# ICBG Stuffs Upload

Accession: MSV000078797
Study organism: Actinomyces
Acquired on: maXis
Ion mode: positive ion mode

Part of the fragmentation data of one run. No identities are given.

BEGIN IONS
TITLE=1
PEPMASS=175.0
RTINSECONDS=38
55.2 12
74.2 17
99.0 11
104.8 14
107.5 19
112.6 12
115.2 17
116.9 16
121.0 29
122.9 12
125.0 15
127.9 17
134.0 18
135.0 15
137.0 13
139.0 100
140.0 12
141.0 13
155.0 16
157.0 66
159.0 15
175.0 56
END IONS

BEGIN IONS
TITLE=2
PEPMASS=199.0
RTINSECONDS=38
64.6 22
78.5 24
107.0 19
116.9 18
121.0 40
122.9 41
134.9 19
138.9 89
141.0 35
146.2 20
153.0 25
157.0 100
158.0 24
159.0 19
159.0 18
159.0 28
164.0 21
175.0 46
176.0 18
177.0 48
181.9 20
193.0 19
END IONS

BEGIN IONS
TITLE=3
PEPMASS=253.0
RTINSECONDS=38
78.0 14
138.8 18
142.6 14
149.9 14
158.9 16
174.0 14
175.0 14
177.0 17
180.9 31
182.9 15
194.9 17
198.9 26
199.0 17
199.9 14
208.9 19
213.9 17
216.9 49
231.9 15
235.0 100
235.9 20
236.0 17
253.0 37
END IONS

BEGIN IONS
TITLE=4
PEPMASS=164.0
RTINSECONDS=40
48.8 29
56.7 36
89.0 65
89.1 26
91.0 52
98.0 44
107.0 39
116.0 99
125.0 43
134.0 95
134.8 21
134.9 30
134.9 39
135.4 11
136.0 19
138.9 47
141.2 10
143.0 50
147.5 38
152.9 34
157.0 46
164.0 100
END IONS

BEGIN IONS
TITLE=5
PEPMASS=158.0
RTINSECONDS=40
89.0 42
96.5 25
98.0 35
102.9 26
107.0 25
107.5 30
108.0 30
116.0 24
116.9 46
117.0 26
125.0 35
126.0 24
126.0 35
134.0 100
134.9 24
135.0 28
137.0 31
138.9 24
139.0 27
143.0 29
143.5 26
152.9 24
END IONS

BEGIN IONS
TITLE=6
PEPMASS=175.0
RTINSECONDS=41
85.5 81
104.7 44
107.0 39
117.0 47
118.0 42
120.9 83
121.6 33
122.9 47
125.0 40
134.0 44
139.0 95
140.0 36
141.0 34
141.0 37
157.0 100
158.0 79
159.0 40
160.1 36
165.0 35
166.9 39
173.0 57
175.0 83
END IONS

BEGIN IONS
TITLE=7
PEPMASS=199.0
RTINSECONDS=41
65.6 44
87.1 26
100.9 26
113.1 27
114.9 33
116.0 35
116.9 27
121.0 37
122.9 33
126.2 35
133.4 34
134.9 42
137.0 27
139.0 90
141.0 27
143.0 30
157.0 62
159.0 52
175.0 100
175.5 38
176.0 33
193.0 38
END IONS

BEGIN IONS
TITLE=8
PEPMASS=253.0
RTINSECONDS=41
47.2 13
47.4 14
60.0 13
94.0 12
118.3 13
133.9 13
142.1 14
154.1 12
160.1 14
180.9 13
183.9 12
186.9 19
198.9 35
215.0 13
216.9 56
219.9 12
235.0 100
236.0 19
237.0 29
239.9 16
240.9 13
253.0 26
END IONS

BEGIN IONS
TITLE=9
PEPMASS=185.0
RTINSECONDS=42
65.2 24
89.0 29
98.0 29
98.0 20
99.0 27
107.0 26
116.0 42
117.0 20
117.7 25
121.0 42
125.0 21
134.0 100
134.9 67
136.0 22
139.0 36
141.0 26
143.0 49
144.0 28
155.0 22
165.5 25
173.0 21
177.0 20
END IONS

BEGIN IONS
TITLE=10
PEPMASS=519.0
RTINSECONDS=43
161.0 58
169.0 48
206.1 48
237.0 53
266.9 44
282.5 52
282.5 68
283.6 46
302.5 64
304.6 44
311.8 42
312.5 55
339.5 100
340.0 52
341.2 46
389.8 60
402.8 80
418.8 42
424.2 56
436.9 49
474.5 43
493.3 46
END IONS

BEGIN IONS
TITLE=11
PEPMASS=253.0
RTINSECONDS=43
48.9 13
109.8 17
111.0 13
145.7 12
150.0 13
164.0 14
165.9 14
175.0 24
198.9 40
200.0 19
206.9 14
208.9 13
213.9 14
216.9 37
219.0 12
221.9 16
235.0 100
235.0 13
235.9 15
236.9 37
253.0 26
253.0 12
END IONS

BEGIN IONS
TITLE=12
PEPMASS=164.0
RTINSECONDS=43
97.8 35
98.0 100
110.6 16
115.0 41
116.0 46
120.9 35
125.0 69
126.1 45
128.4 48
134.0 43
134.9 53
135.0 36
138.0 41
141.7 15
143.0 11
148.9 9
149.0 45
153.0 35
155.0 42
164.0 48
END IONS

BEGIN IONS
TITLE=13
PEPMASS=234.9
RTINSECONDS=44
81.3 25
121.0 27
140.2 31
156.5 27
161.9 26
163.0 31
168.9 45
171.0 25
172.9 30
175.9 25
180.9 27
186.9 64
198.9 60
199.9 25
200.9 38
208.9 50
211.3 27
215.4 29
216.9 67
218.9 53
221.9 26
235.0 100
END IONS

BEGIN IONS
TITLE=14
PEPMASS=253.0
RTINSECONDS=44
49.8 14
58.3 13
101.1 14
105.1 12
127.2 12
131.0 12
159.0 12
166.0 14
167.9 23
180.9 13
181.7 12
185.9 13
198.9 100
199.9 18
200.3 15
208.9 24
212.9 15
216.9 56
217.9 13
234.9 79
235.9 12
253.0 18
END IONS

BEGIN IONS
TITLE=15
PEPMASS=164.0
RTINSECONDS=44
90.0 41
100.0 19
101.6 6
116.0 100
118.9 26
120.9 21
123.0 38
125.0 56
125.0 42
133.1 18
134.0 89
134.9 48
136.0 30
136.1 5
143.0 39
144.0 32
146.0 13
146.5 45
153.0 29
157.0 24
END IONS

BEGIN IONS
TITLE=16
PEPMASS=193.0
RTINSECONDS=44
111.3 25
116.9 100
127.1 28
134.9 25
134.9 27
139.0 32
152.9 21
154.5 43
164.9 44
168.9 23
171.0 57
176.9 25
189.1 15
END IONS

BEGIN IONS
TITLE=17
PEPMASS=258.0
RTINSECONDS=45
132.0 51
134.0 56
143.0 42
148.1 37
158.9 58
188.1 43
189.9 48
198.9 33
199.1 47
200.9 44
201.9 43
202.9 27
208.4 40
211.0 60
214.9 100
216.9 75
217.0 44
230.9 46
235.4 82
236.9 32
252.9 27
254.9 40
END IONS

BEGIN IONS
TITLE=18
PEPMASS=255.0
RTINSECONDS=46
115.0 21
160.9 23
161.0 21
165.9 23
180.9 19
185.9 21
198.9 78
199.9 21
199.9 21
200.9 25
205.0 21
216.9 70
217.9 23
218.9 29
220.9 20
235.0 100
235.9 21
236.9 34
238.0 36
238.2 21
253.0 32
255.0 38
END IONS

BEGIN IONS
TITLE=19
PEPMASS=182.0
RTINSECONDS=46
75.6 22
95.1 43
97.1 15
98.0 29
114.0 43
116.0 43
121.1 28
125.0 31
133.9 36
134.0 100
134.6 14
134.9 40
139.0 64
143.0 33
146.0 30
154.0 28
157.0 23
159.0 38
164.0 38
171.0 33
176.9 36
END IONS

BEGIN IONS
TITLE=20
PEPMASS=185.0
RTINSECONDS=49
78.1 29
83.9 27
90.1 22
91.5 24
98.0 54
103.4 23
105.0 23
107.0 30
108.0 28
114.0 25
116.0 92
116.5 32
116.9 30
121.0 26
125.0 33
134.0 100
134.4 22
134.9 24
143.0 66
169.9 27
175.0 45
185.0 23
END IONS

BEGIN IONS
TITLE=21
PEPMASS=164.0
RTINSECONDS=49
98.0 35
99.8 27
103.4 26
115.5 27
116.0 36
116.9 71
118.9 24
120.1 30
120.9 24
125.0 60
133.1 32
134.0 100
134.5 24
134.9 24
135.0 28
135.9 24
136.9 30
143.0 29
150.0 33
154.9 25
157.0 34
164.0 24
END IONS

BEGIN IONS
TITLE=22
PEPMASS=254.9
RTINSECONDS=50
78.9 14
136.8 15
139.0 24
144.0 15
158.9 13
175.0 13
176.8 13
176.9 14
180.9 20
188.9 15
191.9 14
192.0 17
198.9 80
199.3 16
199.9 31
200.9 23
216.9 48
217.9 20
235.0 100
235.0 28
235.9 22
249.9 15
END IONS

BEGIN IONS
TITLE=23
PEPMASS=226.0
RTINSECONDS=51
68.5 30
76.7 45
79.6 28
93.2 42
116.8 26
120.9 50
139.0 65
146.9 44
148.9 49
156.9 42
157.0 80
158.0 25
162.0 39
165.4 49
167.0 41
168.9 47
170.1 37
175.0 100
178.9 53
182.0 42
185.0 53
186.0 25
END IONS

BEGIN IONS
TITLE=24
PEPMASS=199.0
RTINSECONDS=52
71.0 25
87.7 25
91.4 30
116.9 33
120.4 30
121.0 30
122.5 24
126.5 24
134.9 33
139.0 80
140.0 31
141.0 56
141.9 28
142.5 24
151.0 28
157.0 100
158.0 38
159.0 42
160.0 35
175.0 98
176.0 48
177.0 82
END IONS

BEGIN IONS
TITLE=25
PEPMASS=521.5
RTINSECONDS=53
86.2 71
86.8 43
95.0 100
184.9 60
247.9 63
248.0 43
248.9 93
250.9 62
292.5 49
339.5 47
341.2 44
342.9 45
347.1 54
357.9 47
361.0 47
364.5 47
369.8 65
371.3 54
389.8 69
395.9 47
435.8 56
453.9 56
END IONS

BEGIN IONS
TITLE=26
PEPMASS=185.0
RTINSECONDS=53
78.7 45
88.9 62
89.5 42
97.0 40
98.0 44
112.6 48
116.0 48
116.9 38
119.4 36
121.0 37
125.0 100
126.0 37
134.0 45
135.0 37
138.5 40
139.0 34
143.0 83
144.0 68
146.4 35
173.0 34
175.0 41
177.0 38
END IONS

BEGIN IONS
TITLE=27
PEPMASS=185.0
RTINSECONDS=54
54.3 24
89.0 21
98.0 24
99.5 22
105.0 21
107.0 41
116.0 49
116.5 23
116.9 39
125.0 22
134.0 97
134.5 30
134.9 59
139.0 25
143.0 100
143.5 51
153.0 36
155.0 21
155.5 24
157.0 32
173.0 28
175.0 28
END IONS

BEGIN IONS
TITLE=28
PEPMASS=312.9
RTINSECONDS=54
76.6 31
114.1 30
130.5 41
133.4 30
133.8 29
166.6 28
210.9 39
225.9 38
230.4 28
238.9 35
246.9 29
248.9 30
258.9 43
260.9 27
261.4 28
262.9 35
262.9 30
276.9 100
277.9 30
278.4 29
293.4 30
294.9 84
END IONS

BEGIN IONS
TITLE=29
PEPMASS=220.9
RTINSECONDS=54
70.2 37
101.3 52
135.0 100
137.0 22
137.3 8
153.0 42
160.9 50
167.0 31
171.0 8
173.1 9
177.6 15
177.9 36
181.9 44
184.0 34
194.9 28
195.1 46
195.9 57
199.0 50
END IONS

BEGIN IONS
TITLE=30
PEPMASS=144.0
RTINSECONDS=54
89.0 44
98.0 100
116.0 67
116.9 31
134.0 41
134.2 13
134.9 90
139.5 48
END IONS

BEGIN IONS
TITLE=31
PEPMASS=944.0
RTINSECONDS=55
185.1 16
274.5 28
363.6 15
451.3 19
480.5 24
499.0 24
507.5 16
606.6 21
626.7 22
693.7 27
702.7 13
740.7 21
754.8 24
788.6 12
810.6 20
812.6 10
834.6 23
844.4 17
887.2 12
923.0 14
944.0 100
944.1 15
END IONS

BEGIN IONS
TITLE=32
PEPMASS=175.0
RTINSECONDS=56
49.2 20
51.8 19
53.7 24
67.8 21
71.6 19
86.0 25
89.1 20
96.2 18
107.0 21
108.1 18
120.9 19
123.0 61
139.0 41
139.9 31
141.0 58
143.0 23
152.6 19
153.0 20
155.9 23
157.0 100
164.0 25
175.0 38
END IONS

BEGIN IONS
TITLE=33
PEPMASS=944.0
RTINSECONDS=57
211.5 17
244.5 13
247.9 28
413.3 9
474.1 7
498.5 21
507.5 21
508.0 24
508.5 26
509.8 15
546.0 23
657.7 23
678.0 18
689.7 14
764.7 17
775.2 16
843.9 13
928.4 16
937.6 17
941.6 12
943.7 11
944.0 100
END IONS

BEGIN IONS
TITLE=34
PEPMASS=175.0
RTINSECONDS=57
46.8 39
49.7 26
64.5 35
69.1 34
89.9 26
90.2 30
112.2 32
116.4 33
116.5 29
117.1 26
122.9 28
125.0 31
129.7 25
130.1 34
134.9 25
137.8 30
139.0 82
157.0 68
157.8 36
158.0 26
159.0 27
175.0 100
END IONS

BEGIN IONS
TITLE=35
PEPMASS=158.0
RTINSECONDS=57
88.9 36
98.0 43
98.5 39
107.0 54
114.0 36
116.0 46
116.5 38
116.9 48
120.9 70
125.0 100
125.5 44
126.0 51
126.7 40
134.0 77
134.0 49
135.9 31
139.0 46
143.0 47
143.5 35
144.0 34
148.9 39
153.0 43
END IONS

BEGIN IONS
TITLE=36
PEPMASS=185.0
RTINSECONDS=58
96.4 31
98.0 61
105.0 33
105.1 35
107.0 33
116.0 30
117.0 31
117.5 32
121.0 32
125.0 38
127.9 38
134.0 100
134.5 31
138.2 31
141.9 32
143.0 70
153.0 32
157.0 35
159.0 29
173.5 35
175.0 56
179.0 37
END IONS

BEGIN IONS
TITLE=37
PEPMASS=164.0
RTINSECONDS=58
89.0 49
89.5 42
98.0 29
107.0 46
108.0 50
116.9 37
120.9 37
125.0 56
125.6 28
127.0 50
127.0 21
132.9 58
134.0 52
134.0 100
134.5 67
134.9 24
136.9 47
138.9 39
143.0 48
145.9 44
153.0 52
155.0 26
END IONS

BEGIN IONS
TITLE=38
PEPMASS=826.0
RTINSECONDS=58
245.9 40
263.3 41
277.9 43
339.9 45
350.7 51
355.9 44
358.9 58
469.9 41
471.9 45
510.8 43
566.8 45
581.9 59
597.7 40
602.4 62
660.7 47
679.0 44
693.9 50
694.0 53
696.0 39
705.8 40
826.0 100
826.0 55
END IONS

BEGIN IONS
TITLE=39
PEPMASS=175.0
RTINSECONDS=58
45.0 22
47.7 20
56.6 20
89.0 20
107.0 22
117.5 20
117.6 30
120.9 22
122.9 53
125.0 32
127.8 24
134.0 30
135.0 26
136.9 26
139.0 45
140.0 23
149.0 22
156.0 27
157.0 47
171.0 22
175.0 100
175.0 49
END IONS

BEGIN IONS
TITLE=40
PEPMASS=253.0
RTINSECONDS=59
63.9 8
96.0 9
120.1 8
120.6 8
127.9 10
136.9 9
139.0 14
168.9 8
178.9 9
183.9 10
185.9 9
196.9 8
198.9 27
200.9 8
201.4 16
208.9 10
216.9 48
222.2 9
235.0 100
235.9 18
236.9 15
253.0 10
END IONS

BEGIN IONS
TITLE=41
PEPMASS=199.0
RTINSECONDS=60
46.2 25
85.1 30
91.1 29
91.5 26
107.0 27
108.9 22
116.9 23
118.0 22
118.9 22
120.9 34
122.9 25
135.9 22
139.0 70
140.0 29
157.0 41
159.0 34
171.0 24
175.0 100
175.0 24
177.0 45
194.5 23
195.0 28
END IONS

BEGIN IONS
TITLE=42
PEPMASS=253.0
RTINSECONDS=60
63.4 16
70.1 13
153.0 16
155.5 13
157.0 14
180.9 25
188.0 15
194.9 14
198.9 14
198.9 57
199.9 13
201.0 16
201.9 14
208.9 16
213.9 14
216.9 37
217.9 14
218.9 13
233.9 13
234.9 100
236.9 18
252.9 14
END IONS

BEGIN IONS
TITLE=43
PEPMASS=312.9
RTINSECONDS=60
105.0 29
146.0 25
147.1 25
163.1 30
212.9 27
216.9 33
226.9 27
237.0 29
240.5 25
245.9 24
248.0 23
258.9 44
258.9 23
259.9 25
260.9 43
268.9 27
276.9 100
278.9 32
286.9 27
288.9 24
291.4 29
293.9 26
END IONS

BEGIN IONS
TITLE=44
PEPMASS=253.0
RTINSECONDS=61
95.1 22
123.0 19
136.6 20
149.0 19
165.1 22
173.0 20
176.9 21
184.9 19
186.9 26
193.0 21
198.9 36
198.9 44
200.9 26
203.9 20
208.9 45
216.9 100
217.9 28
233.0 21
235.0 70
236.9 46
239.9 20
253.0 26
END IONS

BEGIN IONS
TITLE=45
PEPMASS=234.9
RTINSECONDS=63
51.5 19
85.8 20
94.1 19
99.7 19
121.0 28
132.9 21
145.0 21
159.0 20
162.0 21
164.9 19
167.0 19
168.9 32
169.0 19
169.9 20
176.9 19
180.9 52
186.9 21
194.9 21
198.9 100
209.9 24
216.9 32
235.0 89
END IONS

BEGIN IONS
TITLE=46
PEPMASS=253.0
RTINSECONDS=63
58.9 19
63.0 23
83.0 19
116.9 20
132.9 26
139.0 19
147.3 24
168.9 19
172.7 19
180.9 39
182.9 22
198.9 71
199.9 26
208.9 20
216.9 100
217.0 28
221.9 20
231.3 20
235.0 95
237.0 53
251.0 22
253.0 27
END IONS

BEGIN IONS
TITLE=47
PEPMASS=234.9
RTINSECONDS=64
50.1 22
79.3 21
102.7 22
125.0 21
132.9 20
134.0 24
150.9 25
157.0 20
158.9 19
160.9 33
163.2 18
168.9 39
180.9 31
198.9 34
199.9 26
204.9 19
214.4 21
216.9 32
218.9 21
222.9 19
235.0 100
235.0 22
END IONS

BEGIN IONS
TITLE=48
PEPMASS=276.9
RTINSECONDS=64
85.5 36
116.0 40
117.9 33
123.0 33
134.9 35
160.9 29
162.9 48
166.9 29
171.0 34
172.9 35
173.9 35
181.9 40
186.9 43
202.9 33
212.9 42
227.6 36
234.4 45
235.0 100
235.9 30
237.0 40
245.0 30
253.0 41
END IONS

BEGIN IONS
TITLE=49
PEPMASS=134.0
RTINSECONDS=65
89.0 81
107.0 83
112.0 85
116.0 90
116.9 78
120.9 100
121.9 64
125.0 88
134.0 68
END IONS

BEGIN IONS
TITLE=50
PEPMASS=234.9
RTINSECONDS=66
58.6 36
85.2 61
90.3 41
113.0 41
134.0 58
134.9 37
157.0 36
159.1 41
164.2 35
167.9 63
168.9 40
173.1 40
178.9 38
181.9 50
193.9 42
195.9 34
198.9 64
212.9 41
216.9 68
229.1 42
230.9 42
235.0 100
END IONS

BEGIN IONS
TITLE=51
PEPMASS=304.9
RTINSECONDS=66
127.0 39
132.9 37
139.0 39
184.0 36
209.4 39
209.9 39
222.9 51
227.9 43
237.9 71
241.1 42
245.9 50
246.9 43
246.9 49
255.9 42
261.9 41
263.4 56
263.9 100
269.0 46
272.4 40
278.9 43
293.4 54
303.3 51
END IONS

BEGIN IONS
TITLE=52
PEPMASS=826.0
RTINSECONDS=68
199.0 49
245.9 48
270.9 55
337.9 58
339.9 44
358.9 52
394.4 48
463.7 43
469.9 38
469.9 38
474.9 51
516.8 46
542.9 49
554.2 46
581.9 38
584.0 100
594.0 76
685.7 40
693.9 68
742.6 48
742.7 43
826.0 65
END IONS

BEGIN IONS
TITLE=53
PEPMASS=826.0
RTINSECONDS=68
176.0 45
201.9 45
248.9 49
260.0 56
263.9 63
285.1 59
337.9 51
339.9 51
357.9 47
358.9 46
469.9 63
544.0 43
581.9 43
582.9 47
665.4 67
666.2 57
695.9 58
751.2 56
790.0 46
826.0 100
826.0 96
826.2 46
END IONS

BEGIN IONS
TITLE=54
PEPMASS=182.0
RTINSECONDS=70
82.5 38
98.0 67
98.0 33
100.9 33
107.0 36
107.0 36
107.1 33
116.5 33
116.9 57
121.0 33
128.9 32
134.0 93
134.5 45
134.9 49
139.0 33
140.9 39
143.0 100
143.5 37
152.0 42
152.9 44
164.0 31
175.0 33
END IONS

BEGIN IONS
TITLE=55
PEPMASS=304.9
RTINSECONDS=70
90.8 66
102.1 39
127.9 46
160.1 53
180.9 51
185.9 52
197.9 39
206.9 42
213.2 69
218.4 55
220.9 54
227.9 64
230.9 44
237.9 55
238.9 53
239.4 47
245.9 81
246.9 46
250.9 63
263.9 100
264.9 58
281.9 46
END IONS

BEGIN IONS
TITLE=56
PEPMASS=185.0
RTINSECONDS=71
77.1 30
77.4 30
89.0 37
98.0 37
107.0 47
109.0 32
116.0 53
116.5 36
125.0 30
127.0 27
129.1 33
134.0 100
134.0 33
134.5 30
134.9 30
134.9 31
135.0 27
136.0 33
139.0 29
141.0 33
143.0 39
147.0 33
END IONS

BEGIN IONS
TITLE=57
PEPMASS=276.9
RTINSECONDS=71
90.8 29
132.9 36
148.3 24
149.9 27
167.9 24
171.0 22
175.0 24
180.9 33
180.9 32
191.0 21
195.9 24
198.9 36
199.0 23
207.4 21
216.9 42
220.9 27
227.0 27
235.0 100
236.9 23
248.9 24
254.9 31
266.9 24
END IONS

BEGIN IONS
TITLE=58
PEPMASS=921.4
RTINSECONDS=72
225.0 7
250.9 12
321.9 13
342.9 12
394.5 7
435.6 8
452.0 14
453.9 9
454.9 8
455.9 8
516.6 10
524.0 8
546.0 14
564.0 11
566.0 29
658.0 19
676.0 12
678.0 57
679.0 13
790.0 100
791.0 24
902.2 9
END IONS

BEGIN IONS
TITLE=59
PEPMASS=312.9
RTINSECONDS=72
101.3 26
162.2 26
192.9 29
207.0 31
224.9 27
225.9 36
227.9 36
242.3 38
245.9 29
252.4 28
268.9 30
270.9 34
272.5 32
276.9 95
278.9 26
278.9 36
288.9 33
294.9 100
295.9 27
298.9 31
299.0 27
312.9 30
END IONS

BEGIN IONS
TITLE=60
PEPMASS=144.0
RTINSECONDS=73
89.0 61
98.0 15
98.0 37
98.5 36
107.0 56
116.0 63
116.9 38
125.0 61
125.1 8
126.9 24
134.0 100
134.9 60
135.3 25
136.1 28
139.0 56
END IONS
